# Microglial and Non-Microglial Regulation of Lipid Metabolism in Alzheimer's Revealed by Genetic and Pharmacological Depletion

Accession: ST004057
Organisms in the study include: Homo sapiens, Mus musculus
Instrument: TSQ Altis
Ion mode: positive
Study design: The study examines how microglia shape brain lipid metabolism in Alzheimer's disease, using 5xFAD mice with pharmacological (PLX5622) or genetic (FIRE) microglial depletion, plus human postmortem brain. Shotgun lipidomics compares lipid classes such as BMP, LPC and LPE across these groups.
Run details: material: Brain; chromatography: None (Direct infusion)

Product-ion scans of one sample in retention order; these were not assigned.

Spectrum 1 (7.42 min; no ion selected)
679.3184 <7> | 680.4049 <90> | 681.4230 <34> | 682.4353 <6> | 737.5248 <6> | 738.4755 <10> | 740.5488 <44> | 741.5133 <16> | 764.5132 <6> | 765.4869 <10> | 766.5499 <100> | 767.5177 <38> | 768.5521 <14> | 769.4869 <4> | 787.4452 <5> | 788.4946 <35> | 789.5175 <21> | 790.4728 <7> | 792.3856 <5> | 793.2714 <5> | 793.8058 <4> | 794.6289 <20> | 795.5286 <11> | 812.5073 <39> | 813.5404 <20> | 814.5092 <13> | 815.5273 <7> | 816.5676 <48> | 817.5787 <17> | 838.5202 <11> | 840.5051 <16> | 841.4540 <5>

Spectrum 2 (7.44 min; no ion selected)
679.3815 <8> | 680.4065 <82> | 681.4814 <33> | 682.3840 <6> | 737.6068 <10> | 738.5188 <9> | 740.5217 <47> | 741.4698 <14> | 765.5251 <8> | 766.5172 <100> | 767.5543 <38> | 768.5300 <18> | 769.6069 <6> | 787.5449 <4> | 788.4685 <43> | 789.5176 <15> | 790.5625 <9> | 792.5798 <10> | 794.5546 <26> | 795.5720 <13> | 812.4985 <32> | 813.5014 <16> | 814.5886 <15> | 815.4976 <9> | 816.5468 <40> | 817.5665 <14> | 818.5935 <7> | 838.5375 <9> | 840.5695 <18> | 841.5720 <14>

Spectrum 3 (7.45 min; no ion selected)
653.3900 <5> | 679.5453 <14> | 680.4032 <86> | 681.4101 <28> | 737.5839 <7> | 738.4666 <9> | 740.5625 <35> | 741.5080 <8> | 742.5483 <4> | 765.5864 <9> | 766.5306 <100> | 767.5110 <39> | 768.4974 <15> | 769.5849 <4> | 788.5226 <47> | 789.4335 <19> | 790.5204 <8> | 791.3937 <4> | 792.4816 <10> | 793.5938 <5> | 794.5565 <25> | 795.5578 <10> | 796.5949 <4> | 811.5772 <5> | 812.4844 <32> | 813.5450 <17> | 814.5045 <18> | 815.5093 <10> | 816.5516 <37> | 817.5546 <12> | 838.4335 <8> | 839.5545 <5> | 840.5323 <24> | 841.4371 <9>

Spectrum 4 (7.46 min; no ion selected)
679.5393 <10> | 680.3949 <95> | 681.3928 <37> | 682.3294 <10> | 737.6198 <10> | 738.5631 <5> | 739.5736 <7> | 740.5220 <45> | 741.4974 <11> | 764.5506 <5> | 765.4833 <9> | 766.5197 <100> | 767.4966 <48> | 768.5164 <27> | 769.5255 <5> | 782.4775 <5> | 788.5872 <37> | 789.5275 <23> | 790.5250 <6> | 792.4652 <11> | 793.5524 <9> | 794.5521 <29> | 795.5875 <14> | 796.5516 <5> | 812.5930 <55> | 813.5323 <20> | 814.5043 <21> | 815.5202 <12> | 816.5305 <39> | 817.5904 <14> | 838.4296 <8> | 840.5725 <25> | 841.6714 <9>

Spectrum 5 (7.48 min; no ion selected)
653.4627 <6> | 679.2806 <9> | 680.4130 <97> | 681.3905 <27> | 682.4077 <9> | 737.5983 <9> | 738.6407 <6> | 739.4964 <9> | 740.4728 <32> | 741.5373 <15> | 764.4512 <5> | 765.4647 <9> | 766.5297 <100> | 767.5332 <39> | 768.5923 <24> | 769.6426 <6> | 788.5114 <44> | 789.5177 <19> | 790.4852 <6> | 792.5892 <5> | 793.5703 <12> | 794.5417 <24> | 795.4735 <11> | 812.5247 <42> | 813.4650 <18> | 814.5361 <19> | 815.5901 <8> | 816.4810 <40> | 817.4284 <16> | 818.5591 <6> | 820.5710 <5> | 838.6259 <6> | 839.5416 <9> | 840.4948 <22> | 841.5502 <10> | 842.6245 <5>

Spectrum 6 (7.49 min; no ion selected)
653.4703 <5> | 679.3950 <7> | 680.4038 <91> | 681.4113 <29> | 682.4416 <9> | 737.5863 <9> | 738.5608 <11> | 739.4481 <5> | 740.5512 <37> | 741.5295 <17> | 765.5081 <11> | 766.5275 <100> | 767.5262 <33> | 768.5734 <14> | 769.5266 <4> | 782.3603 <5> | 788.5268 <52> | 789.5446 <20> | 790.5019 <7> | 792.5843 <7> | 793.5674 <8> | 794.5601 <19> | 795.5820 <13> | 796.5538 <4> | 812.4796 <40> | 813.4982 <18> | 814.5291 <16> | 815.5448 <11> | 816.5251 <34> | 817.5370 <23> | 818.5609 <8> | 838.5312 <12> | 840.5492 <21> | 841.5330 <6>

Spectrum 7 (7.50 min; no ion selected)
653.5948 <4> | 679.3715 <8> | 680.4686 <92> | 681.3506 <21> | 737.4805 <9> | 738.4613 <14> | 740.5294 <49> | 741.5583 <18> | 764.4935 <4> | 765.6038 <9> | 766.5352 <100> | 767.5278 <46> | 768.5844 <20> | 769.6532 <4> | 788.5038 <45> | 789.4326 <16> | 790.4705 <6> | 792.5103 <11> | 793.6481 <6> | 794.5428 <27> | 795.4946 <13> | 812.4849 <39> | 813.5436 <17> | 814.5189 <27> | 815.5512 <10> | 816.5495 <49> | 817.5602 <13> | 818.6471 <5> | 838.4963 <10> | 840.5298 <29> | 841.5729 <10>

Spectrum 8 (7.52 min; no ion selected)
653.5550 <4> | 679.3488 <6> | 680.4099 <100> | 681.3568 <24> | 682.4976 <8> | 737.4946 <4> | 738.4350 <7> | 739.4989 <4> | 740.5741 <28> | 741.5822 <10> | 742.4858 <5> | 765.5583 <4> | 766.5257 <81> | 767.5215 <33> | 768.4835 <16> | 769.5303 <4> | 788.5150 <49> | 789.5168 <19> | 790.3912 <5> | 792.5359 <5> | 793.5182 <5> | 794.5363 <24> | 795.4062 <7> | 812.4873 <44> | 813.5391 <23> | 814.5228 <20> | 815.5255 <6> | 816.4963 <34> | 817.4673 <11> | 818.5098 <6> | 838.5582 <8> | 839.4874 <5> | 840.4935 <23> | 841.5490 <9>

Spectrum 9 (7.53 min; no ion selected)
653.5322 <5> | 679.4278 <13> | 680.3856 <99> | 681.3922 <22> | 682.4054 <10> | 737.5448 <10> | 738.4092 <7> | 740.5655 <39> | 741.5251 <9> | 764.5825 <6> | 765.5174 <11> | 766.6168 <100> | 767.5330 <44> | 768.5133 <22> | 769.5810 <4> | 788.5193 <49> | 789.4822 <18> | 790.5029 <7> | 792.4659 <6> | 793.5624 <7> | 794.6049 <25> | 795.5756 <17> | 796.6982 <4> | 812.5211 <64> | 813.5778 <21> | 814.5460 <28> | 815.5428 <10> | 816.4814 <41> | 817.5361 <17> | 818.5207 <8> | 838.5669 <12> | 839.6131 <4> | 840.5646 <16> | 841.5583 <6>

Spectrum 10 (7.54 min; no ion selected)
653.3193 <4> | 679.3354 <6> | 680.3797 <98> | 681.3661 <37> | 682.4227 <10> | 737.5273 <11> | 738.5355 <9> | 739.5303 <6> | 740.5417 <42> | 741.5180 <14> | 765.5110 <13> | 766.5035 <100> | 767.5764 <36> | 768.5429 <22> | 769.4276 <4> | 782.4655 <5> | 788.4804 <41> | 789.4846 <16> | 790.4427 <7> | 792.5626 <14> | 793.6345 <8> | 794.5364 <34> | 795.5801 <12> | 812.5326 <39> | 813.4662 <20> | 814.4648 <18> | 815.4363 <6> | 816.5206 <44> | 817.5017 <15> | 818.4512 <9> | 838.5480 <9> | 839.5549 <8> | 840.5374 <24> | 841.6695 <10>

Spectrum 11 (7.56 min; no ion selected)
653.6348 <5> | 679.4920 <10> | 680.3872 <100> | 681.4249 <38> | 682.3187 <6> | 737.5771 <8> | 738.4445 <9> | 739.5458 <13> | 740.4781 <45> | 741.5574 <14> | 764.4497 <6> | 765.5861 <14> | 766.5113 <100> | 767.5202 <46> | 768.5415 <17> | 780.5803 <4> | 787.5278 <6> | 788.5278 <59> | 789.4352 <22> | 790.5140 <8> | 792.4936 <17> | 794.6023 <23> | 795.4757 <10> | 812.4651 <38> | 813.4222 <14> | 814.5156 <20> | 815.4956 <10> | 816.5468 <49> | 817.5048 <20> | 818.5204 <11> | 838.5501 <9> | 839.5125 <6> | 840.5566 <21> | 841.5138 <12> | 842.5722 <4>

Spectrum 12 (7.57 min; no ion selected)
653.4277 <4> | 679.4258 <7> | 680.3844 <88> | 681.3953 <26> | 682.4374 <4> | 737.5732 <13> | 738.5779 <9> | 739.5902 <5> | 740.4911 <41> | 741.5219 <15> | 764.4481 <5> | 765.5438 <14> | 766.5302 <100> | 767.5110 <37> | 768.4772 <19> | 787.5631 <6> | 788.5170 <34> | 789.4773 <18> | 790.5402 <9> | 792.5353 <9> | 793.5245 <7> | 794.5652 <24> | 795.5768 <12> | 811.5247 <6> | 812.5218 <48> | 813.5231 <18> | 814.5530 <10> | 815.5453 <8> | 816.5229 <41> | 817.4827 <14> | 818.3762 <6> | 838.5248 <9> | 840.5660 <18> | 841.5349 <10>
